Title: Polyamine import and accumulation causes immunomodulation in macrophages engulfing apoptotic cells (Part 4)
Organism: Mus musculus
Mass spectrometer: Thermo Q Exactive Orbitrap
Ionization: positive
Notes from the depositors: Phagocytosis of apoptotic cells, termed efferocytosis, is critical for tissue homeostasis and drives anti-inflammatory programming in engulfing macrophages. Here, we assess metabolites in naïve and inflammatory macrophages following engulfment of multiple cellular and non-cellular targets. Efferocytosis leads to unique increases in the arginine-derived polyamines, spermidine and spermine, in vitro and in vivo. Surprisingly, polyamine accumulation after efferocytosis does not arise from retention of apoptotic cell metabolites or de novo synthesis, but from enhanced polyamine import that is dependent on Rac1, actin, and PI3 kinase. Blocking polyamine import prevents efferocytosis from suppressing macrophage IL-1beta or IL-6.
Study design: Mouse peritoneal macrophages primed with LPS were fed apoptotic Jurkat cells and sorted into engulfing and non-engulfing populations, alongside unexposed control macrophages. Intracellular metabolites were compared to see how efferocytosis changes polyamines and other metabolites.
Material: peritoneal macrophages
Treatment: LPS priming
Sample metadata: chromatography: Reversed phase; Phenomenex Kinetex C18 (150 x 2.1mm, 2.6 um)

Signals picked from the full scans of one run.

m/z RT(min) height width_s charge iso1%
223.130 1.88 1.8e5 2 - -
158.964 1.88 1.7e5 2 - -
279.018 1.88 1.4e5 2 - -
467.258 1.88 1.3e5 2 - -
110.519 1.88 1.2e5 14 - -
349.258 1.88 1.1e5 2 - -
134.530 1.88 9.7e4 5 - -
331.208 1.88 8.7e4 2 - -
282.909 1.88 8.4e4 6 - -
69.994 1.88 6.2e4 2 - -
193.122 1.88 5.2e4 2 - -
118.065 1.89 5.2e5 4 - -
95.050 1.89 4.5e5 3 - -
140.010 1.89 4.3e5 3 - -
205.060 1.89 2.5e5 1 - -
85.068 1.89 2.1e5 13 - -
111.081 1.89 1.8e5 13 - -
162.091 1.89 1.7e5 4 - -
80.949 1.89 1.1e5 5 - -
272.185 1.89 9.6e4 8 - -
400.763 1.89 6.7e4 5 - -
155.046 1.89 4.5e5 3 - -
127.016 1.89 1.6e5 2 - -
129.127 1.89 1.4e5 3 - -
96.045 1.89 7.2e4 5 - -
98.985 1.90 4.3e5 3 - -
367.237 1.90 3.4e5 2 - -
228.135 1.90 2.0e5 2 - -
130.123 1.90 8.9e4 6 - -
223.169 1.90 7.0e4 3 - -
155.993 1.90 6.9e4 5 - -
253.179 1.90 6.1e4 7 - -
200.164 1.90 1.2e6 2 1 10
332.330 1.90 2.5e5 7 1 29
122.071 1.90 2.2e5 76 - -
258.206 1.90 1.9e5 5 - -
335.105 1.90 1.3e5 2 - -
492.293 1.90 1.3e5 3 - -
261.253 1.90 1.2e5 2 - -
140.079 1.90 1.2e5 4 - -
222.146 1.90 1.2e5 2 - -
367.131 1.90 8.6e4 2 - -
169.170 1.90 8.4e4 6 - -
199.169 1.90 7.9e4 4 - -
178.122 1.90 7.4e4 5 - -
234.148 1.90 7.1e4 1 - -
181.158 1.90 7.0e4 3 - -
152.016 1.90 6.0e4 3 - -
182.154 1.90 5.8e4 1 - -
104.046 1.90 5.3e4 4 - -
68.994 1.90 5.0e4 2 - -
85.029 1.90 3.9e4 5 - -
186.221 1.91 3.3e5 3 - -
167.154 1.91 2.0e5 11 - -
198.185 1.91 1.8e5 3 - -
270.315 1.91 5.1e4 2 - -
151.096 1.91 5.0e4 4 - -
245.222 1.91 3.1e5 3 - -
266.172 1.91 2.9e5 2 - -
502.291 1.91 1.2e5 7 - -
207.124 1.91 8.7e4 3 - -
303.263 1.91 7.6e4 2 - -
464.312 1.91 7.4e4 4 - -
85.061 1.91 6.8e4 1 - -
281.247 1.91 4.9e4 4 - -
212.164 1.92 3.8e5 3 - -
405.283 1.92 3.1e5 2 - -
299.305 1.92 2.7e5 4 1 28
257.221 1.92 1.8e5 2 - -
144.138 1.92 1.5e5 5 - -
253.142 1.92 1.2e5 7 - -
237.148 1.92 1.1e5 4 - -
384.294 1.92 1.1e5 2 - -
811.667 1.92 1.0e5 8 - -
343.285 1.92 1.0e5 9 - -
219.056 1.92 9.0e4 3 - -
306.190 1.92 7.4e4 3 - -
159.149 1.92 6.3e4 5 - -
332.242 1.92 5.3e4 3 - -
404.263 1.92 5.0e4 5 - -
368.424 1.92 4.8e4 5 - -
304.247 1.92 4.8e4 4 - -
450.341 1.93 4.5e5 2 1 21
422.310 1.93 3.6e5 2 1 26
387.273 1.93 1.6e5 3 - -
427.265 1.93 1.2e5 2 - -
179.063 1.93 1.1e5 3 - -
346.258 1.93 9.6e4 8 - -
388.268 1.93 9.3e4 7 - -
334.221 1.93 8.6e4 5 - -
392.299 1.93 8.2e4 7 - -
245.174 1.93 5.9e4 1 - -
806.566 1.93 5.5e4 5 - -
355.258 1.93 5.2e4 3 - -
144.982 1.93 7.5e5 12 - -
146.980 1.93 3.3e5 12 - -
192.101 1.93 1.2e5 1 - -
292.211 1.93 6.8e4 3 - -
430.278 1.93 6.5e4 3 - -
247.153 1.93 5.6e4 3 - -
